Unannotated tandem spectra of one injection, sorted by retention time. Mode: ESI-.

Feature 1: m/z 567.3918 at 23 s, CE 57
{"m_z": [55.9609,93.0287,296.3710,522.0753],
 "ab": [850,984,957,999]}

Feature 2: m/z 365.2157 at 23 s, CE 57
{"m_z": [148.0522,176.0376,180.0423,214.2544,365.2117],
 "ab": [795,70,999,74,202]}

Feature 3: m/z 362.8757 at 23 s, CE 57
{"m_z": [84.0105,99.9247,192.1199,214.2213,224.2011,249.0408,332.9089],
 "ab": [418,999,384,372,390,384,379]}

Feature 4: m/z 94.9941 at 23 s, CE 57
{"m_z": [54.7929,56.5648,91.1176,94.9942],
 "ab": [280,300,263,999]}

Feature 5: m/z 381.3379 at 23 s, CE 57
{"m_z": [52.9018,63.9615,84.0108,209.8425,233.1581,313.7224,381.3416],
 "ab": [59,999,67,62,607,66,597]}

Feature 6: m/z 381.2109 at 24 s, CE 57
{"m_z": [63.9613,104.9387,105.0920,233.1590,262.7070,347.8312,351.9945],
 "ab": [999,324,205,350,227,226,252]}

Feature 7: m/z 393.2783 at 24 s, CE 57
{"m_z": [53.5687,55.2958,154.7289,267.9366],
 "ab": [838,773,875,999]}

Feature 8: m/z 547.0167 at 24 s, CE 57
{"m_z": [65.0968,99.0761,109.9844,203.1034,480.5734],
 "ab": [795,788,843,912,999]}

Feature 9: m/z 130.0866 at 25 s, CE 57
{"m_z": [57.7866,61.4209,63.3637,85.6201,99.9245,122.7824,130.0865],
 "ab": [54,54,60,53,59,58,999]}

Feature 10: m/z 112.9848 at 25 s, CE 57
{"m_z": [68.9949,112.9851],
 "ab": [999,43]}

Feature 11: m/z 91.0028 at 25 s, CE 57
{"m_z": [68.7447,84.0143],
 "ab": [753,999]}

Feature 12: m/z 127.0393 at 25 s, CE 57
{"m_z": [83.0493],
 "ab": [999]}

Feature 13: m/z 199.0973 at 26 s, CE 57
{"m_z": [57.0336,73.0285,137.0964,155.1071,199.0974],
 "ab": [84,80,51,999,199]}

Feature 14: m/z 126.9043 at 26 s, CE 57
{"m_z": [52.0834,83.0493,126.9043],
 "ab": [9,19,999]}

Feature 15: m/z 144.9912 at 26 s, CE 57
{"m_z": [51.6099,57.0418,64.6329,67.6199,91.5856,103.6375,115.9196],
 "ab": [700,782,634,679,657,716,999]}

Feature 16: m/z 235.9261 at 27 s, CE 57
{"m_z": [54.1745,63.6412,73.7854,103.9194,133.3929,206.7474],
 "ab": [842,710,681,999,816,978]}

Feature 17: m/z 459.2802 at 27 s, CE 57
{"m_z": [84.9266,97.3694,102.1821,126.9191,187.6716],
 "ab": [999,782,773,779,801]}

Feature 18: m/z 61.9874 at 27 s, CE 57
{"m_z": [56.6394,58.4688,61.9875],
 "ab": [11,10,999]}

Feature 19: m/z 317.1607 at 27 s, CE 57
{"m_z": [52.0134,57.0335,112.0497,209.2439],
 "ab": [880,999,984,864]}

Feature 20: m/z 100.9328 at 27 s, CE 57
{"m_z": [66.6447,71.5867,72.6069,83.3648,100.9328],
 "ab": [448,409,451,475,999]}

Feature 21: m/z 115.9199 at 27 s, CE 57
{"m_z": [56.7881,57.5172,93.6642,99.9250,115.9200],
 "ab": [85,92,93,933,999]}

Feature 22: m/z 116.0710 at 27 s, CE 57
{"m_z": [57.0583,99.9249,116.0713],
 "ab": [84,999,455]}

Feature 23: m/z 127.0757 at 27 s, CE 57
{"m_z": [83.0492,85.9401,86.0179],
 "ab": [999,581,491]}

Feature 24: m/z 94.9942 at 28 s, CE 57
{"m_z": [55.0119,71.9171,76.9688,94.9942],
 "ab": [127,106,133,999]}

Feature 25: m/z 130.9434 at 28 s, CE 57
{"m_z": [64.1998,67.8708,69.8398,104.3612,115.9201],
 "ab": [169,160,168,188,999]}

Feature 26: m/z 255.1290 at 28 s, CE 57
{"m_z": [56.0335,57.9746,66.0088,87.0076,99.9966,111.0307,143.0025,145.1047,195.0074,202.1353,255.1286],
 "ab": [48,152,495,80,96,70,425,87,48,46,999]}

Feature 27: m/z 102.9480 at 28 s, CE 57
{"m_z": [59.9643,64.7126,74.2043,84.8984],
 "ab": [969,999,998,917]}

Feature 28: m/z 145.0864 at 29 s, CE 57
{"m_z": [59.0128,83.0490,99.0805,115.9199,145.0862],
 "ab": [999,336,623,561,613]}

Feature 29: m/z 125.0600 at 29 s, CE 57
{"m_z": [51.2248,66.0267,96.9592],
 "ab": [855,887,999]}

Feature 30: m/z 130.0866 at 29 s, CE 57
{"m_z": [72.0408,96.8881,130.0865],
 "ab": [35,43,999]}

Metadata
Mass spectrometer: Thermo Q Exactive HF hybrid Orbitrap
Study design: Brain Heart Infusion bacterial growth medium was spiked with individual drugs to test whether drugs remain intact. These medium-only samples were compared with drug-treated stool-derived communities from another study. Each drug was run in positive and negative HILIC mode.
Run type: blank
Study: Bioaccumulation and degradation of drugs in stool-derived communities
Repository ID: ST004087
